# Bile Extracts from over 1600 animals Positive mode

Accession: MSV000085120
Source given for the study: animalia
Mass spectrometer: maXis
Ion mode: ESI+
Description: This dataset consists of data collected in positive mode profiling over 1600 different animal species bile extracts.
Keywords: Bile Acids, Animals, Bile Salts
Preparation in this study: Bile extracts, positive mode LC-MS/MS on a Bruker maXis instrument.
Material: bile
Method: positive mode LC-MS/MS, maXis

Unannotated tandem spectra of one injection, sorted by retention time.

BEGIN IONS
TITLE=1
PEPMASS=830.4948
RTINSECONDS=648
146.982 59
421.236 10
526.256 95
527.258 30
528.249 11
543.253 17
544.252 31
545.246 16
649.513 43
650.522 19
695.566 10
773.468 15
773.513 12
826.414 10
826.521 37
827.509 32
828.512 10
830.499 100
END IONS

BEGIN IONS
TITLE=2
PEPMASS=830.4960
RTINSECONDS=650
146.984 41
526.257 100
527.260 28
542.247 15
543.258 14
544.208 10
544.250 17
545.245 17
627.531 11
649.520 35
650.517 18
773.434 11
773.503 21
826.517 38
826.760 12
827.515 28
828.532 14
830.500 93
END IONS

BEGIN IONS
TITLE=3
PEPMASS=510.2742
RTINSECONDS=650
111.048 5
179.153 6
185.112 8
312.263 7
317.131 6
330.200 6
380.952 5
445.306 6
453.251 6
507.377 11
508.262 13
508.337 16
508.391 11
508.571 7
510.273 100
END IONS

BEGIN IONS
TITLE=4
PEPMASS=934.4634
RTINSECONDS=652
146.980 5
278.302 5
542.233 16
543.249 13
782.574 6
796.574 6
798.273 5
798.363 13
798.426 10
798.496 100
799.500 57
800.434 5
800.491 17
800.523 18
824.473 6
824.507 6
868.707 6
930.642 5
END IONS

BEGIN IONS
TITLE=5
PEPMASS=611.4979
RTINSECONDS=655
223.103 5
268.264 6
283.264 16
284.265 9
327.226 100
328.209 9
328.228 13
329.157 10
329.189 13
329.240 52
330.248 11
421.232 13
592.562 5
608.528 8
608.606 8
609.508 6
609.624 6
611.501 27
END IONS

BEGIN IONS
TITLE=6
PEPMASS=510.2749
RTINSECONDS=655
113.072 5
169.073 4
283.238 4
322.248 4
464.115 5
507.382 14
508.245 10
508.318 5
508.386 5
510.281 100
END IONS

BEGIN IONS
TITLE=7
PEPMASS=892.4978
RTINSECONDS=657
542.255 43
543.251 14
822.451 6
824.335 5
824.511 100
825.518 57
826.516 33
827.470 4
827.518 6
END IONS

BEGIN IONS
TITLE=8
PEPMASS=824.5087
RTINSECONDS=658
542.250 93
543.192 4
543.253 29
544.256 7
824.506 100
END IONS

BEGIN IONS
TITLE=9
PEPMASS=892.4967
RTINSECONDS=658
542.238 19
543.260 8
544.250 5
824.504 100
825.406 6
825.507 38
826.507 16
END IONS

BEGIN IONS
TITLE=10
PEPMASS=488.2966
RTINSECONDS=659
146.984 3
321.145 5
374.258 3
395.253 3
413.226 6
413.270 4
421.174 4
421.226 11
422.233 4
429.286 2
442.441 2
470.279 10
471.282 3
485.489 17
486.275 9
486.399 3
486.502 43
488.290 100
END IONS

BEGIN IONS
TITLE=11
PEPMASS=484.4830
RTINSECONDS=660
271.086 3
288.273 2
413.264 5
437.259 21
438.266 4
482.350 2
482.465 8
484.483 100
END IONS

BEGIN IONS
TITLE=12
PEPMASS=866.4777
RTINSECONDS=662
146.974 7
470.480 4
542.237 28
543.186 4
543.257 17
613.501 6
796.533 5
798.353 8
798.494 100
799.419 13
799.494 66
799.617 6
800.435 8
800.491 19
801.464 9
801.507 6
863.645 5
864.629 4
END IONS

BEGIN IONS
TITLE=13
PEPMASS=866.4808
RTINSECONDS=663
146.978 11
542.245 30
543.258 13
798.494 100
799.384 5
799.502 33
799.612 5
800.487 19
800.569 5
801.495 4
864.606 5
END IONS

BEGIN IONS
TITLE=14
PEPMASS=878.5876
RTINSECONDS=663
146.982 100
472.297 16
526.236 9
605.545 16
606.550 9
625.521 16
627.538 50
628.528 21
749.507 10
751.535 38
752.526 22
808.522 9
808.584 12
809.592 11
809.630 9
810.603 100
811.595 44
824.531 8
END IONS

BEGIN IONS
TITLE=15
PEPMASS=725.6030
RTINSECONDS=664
421.229 3
441.336 8
442.334 5
458.471 3
459.358 2
470.286 2
471.303 2
542.495 5
656.451 3
656.589 31
657.447 2
657.593 15
658.607 4
666.468 2
685.424 6
723.547 3
723.599 3
725.605 100
END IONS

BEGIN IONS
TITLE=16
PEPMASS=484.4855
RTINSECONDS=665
199.051 2
262.823 2
288.284 2
301.142 2
316.279 2
437.266 18
438.256 4
470.286 5
482.376 2
482.446 3
482.484 3
484.483 100
END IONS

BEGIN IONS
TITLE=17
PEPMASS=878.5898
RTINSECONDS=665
146.982 94
164.990 13
605.550 23
606.546 15
625.498 11
627.531 48
628.516 27
749.510 13
750.526 13
751.531 42
752.517 16
808.515 8
808.594 18
809.592 13
810.593 100
811.510 10
811.595 25
812.568 13
END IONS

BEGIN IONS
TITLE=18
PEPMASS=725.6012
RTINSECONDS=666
184.075 2
328.229 1
415.353 2
441.339 6
442.329 2
459.342 2
542.489 4
656.383 2
656.594 24
657.596 10
658.615 3
666.451 2
685.397 3
685.432 3
686.450 1
722.568 3
723.580 2
725.607 100
END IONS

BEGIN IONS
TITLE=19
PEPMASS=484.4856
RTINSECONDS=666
134.098 1
148.106 1
153.052 1
412.281 2
413.254 4
428.221 1
437.154 3
437.260 13
438.231 2
438.269 5
481.377 2
482.462 4
482.510 2
484.484 100
END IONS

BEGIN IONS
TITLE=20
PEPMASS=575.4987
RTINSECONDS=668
153.051 5
279.194 5
279.237 5
319.254 18
364.203 5
437.238 7
508.263 8
510.223 6
510.271 26
558.481 10
559.472 5
572.344 5
573.576 5
575.506 100
END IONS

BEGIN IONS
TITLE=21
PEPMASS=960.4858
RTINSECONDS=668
377.211 5
381.246 5
510.276 5
542.243 28
543.212 8
543.245 11
544.269 6
756.551 7
822.448 12
823.502 5
824.365 9
824.490 100
825.514 55
826.427 6
826.492 18
826.543 9
827.506 7
958.530 5
END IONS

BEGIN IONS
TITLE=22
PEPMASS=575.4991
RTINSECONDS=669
114.059 3
137.973 3
169.128 4
294.228 4
297.239 4
319.261 18
320.258 3
421.241 3
437.210 3
437.250 7
510.221 4
510.284 12
511.282 6
558.481 5
559.468 5
572.496 4
573.490 6
575.495 100
END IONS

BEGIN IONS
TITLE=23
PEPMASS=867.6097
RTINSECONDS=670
431.278 17
432.287 6
542.241 35
543.247 11
544.238 7
798.290 8
798.487 84
799.347 6
799.495 47
799.622 100
800.506 19
800.624 75
801.484 6
801.619 20
818.637 6
865.519 6
865.563 6
867.602 17
END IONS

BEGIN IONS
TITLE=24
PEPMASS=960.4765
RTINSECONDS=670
226.955 6
385.169 4
421.228 5
542.251 19
543.248 6
756.546 5
822.496 6
823.516 6
824.338 4
824.504 100
825.444 19
825.508 48
826.481 10
826.522 12
827.452 4
827.493 6
827.536 7
957.787 4
END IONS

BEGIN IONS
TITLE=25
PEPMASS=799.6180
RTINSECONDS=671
146.982 7
148.006 5
184.070 6
431.196 4
431.271 36
432.284 7
433.290 3
449.294 7
484.248 5
542.251 76
543.258 22
544.252 9
677.523 6
678.523 3
797.599 3
799.617 100
END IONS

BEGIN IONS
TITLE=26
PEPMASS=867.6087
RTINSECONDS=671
146.979 5
431.281 10
449.272 4
542.249 25
543.255 9
798.379 7
798.495 57
799.506 51
799.617 100
800.455 10
800.499 20
800.618 55
801.507 5
801.578 9
801.629 21
802.613 6
817.644 5
867.617 16
END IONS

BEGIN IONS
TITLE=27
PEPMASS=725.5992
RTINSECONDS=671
146.921 5
146.985 11
357.205 8
442.335 5
453.259 7
459.331 5
542.491 8
543.512 5
656.450 9
656.588 100
657.595 62
658.607 18
659.598 5
685.420 13
686.437 5
722.495 6
723.526 6
725.599 100
END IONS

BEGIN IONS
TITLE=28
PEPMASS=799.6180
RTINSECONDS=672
146.979 4
148.004 8
184.074 9
395.260 4
431.272 39
432.276 14
449.284 7
484.246 5
502.252 6
542.249 82
543.257 28
544.254 8
677.513 6
799.622 100
END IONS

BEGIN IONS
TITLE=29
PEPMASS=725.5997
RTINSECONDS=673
165.158 6
357.216 8
421.242 7
441.337 16
542.487 13
656.366 8
656.591 100
657.416 7
657.506 8
657.540 17
657.590 61
658.579 16
685.438 17
686.438 7
722.579 7
723.544 7
723.619 6
725.596 68
END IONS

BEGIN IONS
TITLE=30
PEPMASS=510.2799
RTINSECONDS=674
110.096 4
507.277 5
507.333 7
507.381 7
507.421 4
508.264 5
508.338 4
510.276 100
END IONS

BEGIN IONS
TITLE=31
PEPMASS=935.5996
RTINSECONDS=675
146.964 7
158.965 36
421.225 8
432.281 11
542.247 38
543.243 15
782.533 9
798.326 8
798.380 18
798.487 100
799.364 7
799.423 20
799.500 51
799.623 68
800.621 51
801.628 11
811.599 10
867.608 12
END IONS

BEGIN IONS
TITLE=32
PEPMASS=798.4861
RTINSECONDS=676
146.980 15
184.074 12
431.275 13
542.250 100
543.254 23
544.241 10
545.248 4
591.540 4
613.520 8
677.518 4
737.514 4
796.522 5
798.486 92
END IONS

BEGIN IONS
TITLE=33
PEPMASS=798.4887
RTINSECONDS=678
146.981 10
184.072 5
431.277 8
502.254 7
542.126 5
542.250 100
543.249 32
544.247 7
798.491 95
END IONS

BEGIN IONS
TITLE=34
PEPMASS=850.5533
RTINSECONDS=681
146.980 81
577.524 23
578.516 16
599.496 39
600.495 13
601.509 18
723.499 61
724.506 27
725.504 12
780.488 47
781.478 43
782.468 28
782.567 100
783.565 41
784.576 36
785.600 12
848.479 14
848.528 13
END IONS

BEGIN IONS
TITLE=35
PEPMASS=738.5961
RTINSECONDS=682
146.970 6
184.019 5
184.070 47
365.236 5
370.218 4
421.233 7
454.283 4
643.512 4
670.399 5
670.612 100
671.530 12
671.616 48
672.620 11
735.438 4
735.557 12
736.559 7
736.624 6
738.602 6
END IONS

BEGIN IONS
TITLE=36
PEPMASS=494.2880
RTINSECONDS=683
97.064 5
303.111 4
399.795 4
451.206 5
451.242 18
453.265 6
491.287 6
492.270 4
494.285 100
END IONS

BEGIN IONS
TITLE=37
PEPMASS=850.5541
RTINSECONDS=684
146.981 88
158.963 21
526.270 18
577.518 22
599.511 57
600.517 13
723.497 52
724.474 13
724.515 15
725.501 14
780.484 50
781.486 21
782.503 31
782.569 100
783.489 15
783.580 53
784.565 31
848.451 14
END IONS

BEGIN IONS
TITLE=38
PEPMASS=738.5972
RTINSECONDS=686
184.073 20
670.611 100
671.612 41
672.610 16
735.591 4
736.580 5
END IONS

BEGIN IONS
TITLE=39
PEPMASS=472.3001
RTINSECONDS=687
107.084 4
167.121 4
239.106 4
323.229 4
397.261 15
398.276 5
454.293 11
455.305 4
469.374 4
470.187 4
470.427 13
470.474 54
472.305 100
END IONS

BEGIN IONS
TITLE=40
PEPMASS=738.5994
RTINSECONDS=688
184.073 12
367.243 5
670.610 100
671.613 49
672.619 12
735.601 7
736.580 8
END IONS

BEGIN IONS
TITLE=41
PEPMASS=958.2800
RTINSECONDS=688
146.979 7
162.049 5
243.938 6
510.280 6
542.198 6
542.255 19
543.251 6
592.409 5
756.495 6
756.547 5
810.604 5
822.486 8
823.489 6
823.549 7
824.509 100
825.511 31
826.519 12
956.690 13
END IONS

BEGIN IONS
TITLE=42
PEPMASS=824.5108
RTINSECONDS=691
184.078 5
542.253 100
543.136 5
543.258 35
544.248 10
757.555 4
822.459 7
824.509 100
END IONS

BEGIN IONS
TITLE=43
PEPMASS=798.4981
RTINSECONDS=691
146.981 18
184.076 13
429.260 26
430.254 8
447.272 11
448.278 4
484.253 6
502.246 4
542.132 8
542.251 92
543.255 21
544.245 13
613.515 4
614.535 4
677.493 6
723.479 4
796.557 6
798.492 100
END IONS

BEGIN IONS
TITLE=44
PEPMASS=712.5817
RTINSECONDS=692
510.283 7
644.597 100
645.593 57
646.598 10
710.559 12
END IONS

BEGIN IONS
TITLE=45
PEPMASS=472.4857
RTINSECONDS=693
98.090 1
287.167 1
303.279 1
397.280 3
454.283 4
455.285 2
469.358 1
470.289 1
470.375 3
470.427 5
470.473 12
472.485 100
END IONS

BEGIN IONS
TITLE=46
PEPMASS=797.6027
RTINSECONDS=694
146.978 11
184.070 19
429.177 5
429.260 65
430.253 16
431.274 5
447.218 5
447.272 20
448.277 8
542.251 100
543.256 19
544.262 6
591.524 4
644.569 5
725.536 4
737.493 6
797.607 98
END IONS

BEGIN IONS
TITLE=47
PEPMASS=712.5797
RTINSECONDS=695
510.279 6
644.593 100
645.597 38
646.606 11
710.540 4
710.581 5
END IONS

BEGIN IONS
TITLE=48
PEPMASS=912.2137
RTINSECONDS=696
167.056 9
225.044 9
239.091 17
240.087 7
299.059 13
300.064 10
301.059 11
355.069 18
356.068 13
357.059 15
359.026 13
360.024 8
361.025 13
429.088 13
430.087 9
431.082 11
432.088 7
912.215 100
END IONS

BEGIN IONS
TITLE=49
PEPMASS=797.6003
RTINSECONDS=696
146.983 14
184.069 9
429.260 44
430.245 7
447.255 8
447.275 10
448.254 5
448.287 4
542.132 9
542.253 100
543.259 33
544.225 12
544.283 8
613.511 7
644.591 6
737.481 7
795.565 5
797.602 73
END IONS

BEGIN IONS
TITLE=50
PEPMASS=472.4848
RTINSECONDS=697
123.048 1
141.105 1
199.072 1
280.221 1
302.279 1
379.268 1
397.274 2
398.280 1
406.233 1
415.281 1
454.302 3
470.359 2
470.400 2
470.469 11
470.901 1
472.487 100
END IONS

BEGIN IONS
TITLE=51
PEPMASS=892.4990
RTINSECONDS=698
146.980 4
239.096 6
299.064 9
344.986 4
359.033 6
542.254 22
543.259 7
544.263 5
756.532 5
822.487 6
824.509 100
825.507 39
826.529 19
827.483 5
END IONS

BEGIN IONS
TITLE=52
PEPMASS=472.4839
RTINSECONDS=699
116.042 1
124.078 1
157.096 1
200.975 1
395.253 1
397.221 1
397.270 3
454.281 3
455.282 1
469.746 1
470.297 1
470.464 8
472.483 100
END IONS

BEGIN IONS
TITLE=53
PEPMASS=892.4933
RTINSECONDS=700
146.981 5
239.095 10
355.041 4
488.254 4
542.248 32
543.258 15
544.252 5
756.537 7
823.500 5
824.344 5
824.512 100
825.244 5
825.345 6
825.509 54
826.440 6
826.513 22
827.504 6
892.495 4
END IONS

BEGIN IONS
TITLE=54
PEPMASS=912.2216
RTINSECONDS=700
167.053 9
225.041 11
239.092 18
240.095 11
241.092 8
299.059 14
300.061 7
301.057 8
355.074 16
356.069 9
357.062 14
359.028 11
360.024 8
361.029 11
429.081 8
430.087 11
431.083 9
912.218 100
END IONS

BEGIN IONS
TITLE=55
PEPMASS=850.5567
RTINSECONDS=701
146.981 100
158.967 34
226.952 24
526.272 21
577.512 20
599.501 41
600.513 14
644.602 13
723.495 50
724.492 22
725.504 26
780.481 41
781.492 21
782.565 84
783.570 41
784.586 27
785.572 11
848.523 15
END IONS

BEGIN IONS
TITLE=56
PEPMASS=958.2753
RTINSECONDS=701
177.071 6
181.101 5
422.219 6
510.288 5
542.129 6
542.166 13
542.251 21
756.501 8
756.554 16
806.499 6
807.499 6
811.566 6
823.515 5
824.510 100
825.505 31
826.533 8
953.724 6
956.673 15
END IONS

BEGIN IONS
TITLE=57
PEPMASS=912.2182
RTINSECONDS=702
167.054 13
225.042 19
226.041 11
239.093 33
240.097 15
299.065 16
300.064 15
301.054 11
355.071 20
356.065 24
357.069 19
359.033 17
360.024 12
361.024 17
429.084 12
430.083 16
431.084 22
912.211 100
END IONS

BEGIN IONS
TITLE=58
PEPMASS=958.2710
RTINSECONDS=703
465.235 6
494.256 7
526.246 6
542.258 30
543.247 13
756.473 7
756.548 10
806.448 8
810.602 6
822.537 6
824.294 12
824.389 10
824.510 100
825.410 9
825.510 42
826.436 11
826.515 21
956.644 11
END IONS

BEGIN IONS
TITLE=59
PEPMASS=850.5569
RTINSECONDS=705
146.982 100
226.951 11
510.267 11
526.262 12
542.250 17
577.520 16
599.440 16
599.504 34
600.497 21
723.470 41
724.506 13
725.508 16
780.490 43
781.484 22
782.488 28
782.568 88
783.573 42
784.581 15
END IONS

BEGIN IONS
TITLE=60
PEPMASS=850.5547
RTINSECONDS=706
146.981 88
158.966 32
526.254 25
542.258 20
577.516 31
578.511 23
599.461 23
599.498 34
600.508 26
601.517 19
723.494 61
724.497 25
780.402 30
780.474 65
781.482 45
782.500 40
782.567 100
783.552 59
END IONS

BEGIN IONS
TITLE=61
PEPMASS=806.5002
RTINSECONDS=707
146.981 100
164.995 6
184.071 26
467.245 7
526.259 61
527.258 18
528.256 6
603.527 15
605.548 20
625.505 24
626.516 8
627.525 26
670.609 26
671.555 6
671.605 8
749.507 15
751.518 26
806.495 66
END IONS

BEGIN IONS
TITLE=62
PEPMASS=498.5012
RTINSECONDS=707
158.964 4
451.204 3
451.250 12
452.243 6
453.171 2
453.255 58
454.263 20
455.250 3
471.273 3
495.286 5
496.294 4
498.498 100
END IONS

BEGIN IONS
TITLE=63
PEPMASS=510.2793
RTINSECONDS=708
95.087 3
213.064 3
240.973 3
308.033 3
372.236 3
443.282 3
508.261 6
508.451 3
508.494 4
510.280 100
END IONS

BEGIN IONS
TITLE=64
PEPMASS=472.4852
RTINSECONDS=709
345.294 1
397.266 1
470.256 1
470.369 1
470.470 2
472.487 100
END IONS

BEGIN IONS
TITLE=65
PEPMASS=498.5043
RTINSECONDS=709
102.129 2
158.963 3
451.246 4
453.262 53
454.263 8
455.261 3
496.284 4
498.501 100
END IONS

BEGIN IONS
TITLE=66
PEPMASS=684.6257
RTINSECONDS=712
137.130 3
158.959 3
329.241 4
371.349 3
403.261 3
408.356 3
421.217 4
422.205 3
551.975 3
665.691 4
681.505 3
681.535 4
681.619 3
682.603 5
682.700 4
684.625 100
END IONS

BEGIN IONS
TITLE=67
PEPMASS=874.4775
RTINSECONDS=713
146.982 25
526.262 28
527.253 10
605.535 7
627.529 20
628.549 7
749.511 9
751.521 23
806.310 9
806.345 7
806.496 100
807.502 51
808.510 26
808.576 19
809.594 9
810.474 11
810.602 46
811.607 7
END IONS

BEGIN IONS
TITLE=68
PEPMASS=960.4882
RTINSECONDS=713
146.979 9
226.950 17
421.244 7
542.251 29
543.209 9
543.258 14
697.461 7
756.543 18
806.447 8
810.603 11
824.249 7
824.498 100
825.416 12
825.511 58
826.523 41
956.691 9
957.684 13
958.615 8
END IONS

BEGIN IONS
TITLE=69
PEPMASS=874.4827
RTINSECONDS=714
146.983 34
226.952 7
526.252 29
527.233 7
605.534 7
625.516 8
627.526 21
749.500 9
751.532 18
806.497 100
807.498 41
808.503 20
808.586 23
809.483 9
809.537 7
809.584 10
810.491 10
810.593 31
END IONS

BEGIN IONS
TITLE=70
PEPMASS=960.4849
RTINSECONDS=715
146.980 13
226.947 7
294.938 12
421.198 6
542.133 6
542.252 23
543.261 8
751.527 7
756.539 8
756.573 7
822.497 8
824.424 24
824.506 100
825.451 18
825.510 43
826.509 14
827.495 8
956.681 7
END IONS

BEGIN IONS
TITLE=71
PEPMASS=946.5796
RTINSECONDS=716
146.978 68
526.251 22
605.542 14
627.498 17
627.537 32
749.502 14
751.520 29
752.528 19
806.471 28
807.502 74
808.485 26
808.592 20
810.514 25
810.601 100
811.549 16
811.607 43
812.499 28
812.605 16
END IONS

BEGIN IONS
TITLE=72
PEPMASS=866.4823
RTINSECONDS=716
146.981 15
184.069 7
226.948 7
542.223 16
542.259 32
542.491 7
543.229 8
543.252 9
544.245 9
658.613 7
796.454 7
796.568 7
798.381 16
798.493 100
799.509 49
800.474 13
800.508 12
863.635 9
END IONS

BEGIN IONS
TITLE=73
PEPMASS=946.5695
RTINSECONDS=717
146.981 72
526.271 16
605.554 13
606.553 13
627.465 12
627.520 26
628.539 16
749.519 12
751.524 36
752.547 18
806.484 32
807.499 42
808.491 35
808.558 20
810.597 100
811.584 43
812.520 34
812.596 13
END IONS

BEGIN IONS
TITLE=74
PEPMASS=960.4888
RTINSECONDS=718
146.979 7
158.955 9
226.950 14
510.255 7
510.301 7
542.243 24
562.505 7
757.516 6
807.504 7
808.501 10
810.555 6
822.493 13
824.323 10
824.512 100
825.433 13
825.504 49
826.421 6
826.505 23
END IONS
